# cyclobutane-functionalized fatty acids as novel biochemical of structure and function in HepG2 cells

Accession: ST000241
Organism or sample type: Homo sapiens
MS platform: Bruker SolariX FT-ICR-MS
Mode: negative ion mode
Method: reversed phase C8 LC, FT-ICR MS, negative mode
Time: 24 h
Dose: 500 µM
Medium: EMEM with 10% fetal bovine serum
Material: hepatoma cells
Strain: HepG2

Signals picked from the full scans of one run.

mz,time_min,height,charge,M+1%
276.203,37.93,6.3e4,-,-
804.558,38.00,1.1e5,-,-
844.509,38.02,1.3e5,-,-
793.514,38.02,1.2e5,-,-
742.521,38.06,7.9e4,-,-
981.098,38.11,1.2e5,-,-
896.536,38.11,1.0e5,-,-
1423.885,38.12,1.2e5,-,-
832.585,38.12,1.2e5,-,-
804.558,38.18,1.2e5,-,-
669.057,38.20,7.8e4,-,-
267.530,38.26,7.3e4,-,-
1447.889,38.33,1.1e5,-,-
459.196,38.33,1.1e5,-,-
802.559,38.36,9.6e4,-,-
832.584,38.38,1.3e5,-,-
1343.839,38.39,1.5e5,-,-
742.521,38.41,9.1e4,-,-
1423.887,38.44,1.1e5,-,-
858.654,38.48,1.3e5,-,-
766.521,38.56,9.8e4,-,-
819.528,38.59,1.3e5,-,-
807.573,38.60,1.2e5,-,-
459.196,38.69,6.8e4,-,-
1397.875,38.80,1.4e5,-,-
896.536,38.81,1.2e5,-,-
981.097,38.81,1.1e5,-,-
750.566,38.83,1.1e5,-,-
1371.861,38.86,1.1e5,-,-
833.588,38.90,9.7e4,-,-
844.508,38.95,1.5e5,-,-
793.513,38.95,1.1e5,-,-
981.096,38.95,8.5e4,-,-
845.542,38.98,1.2e5,-,-
276.203,39.01,6.3e4,-,-
1397.872,39.04,1.2e5,-,-
1344.843,39.07,1.3e5,-,-
742.520,39.07,8.4e4,-,-
267.530,39.07,7.0e4,-,-
766.520,39.17,1.2e5,-,-
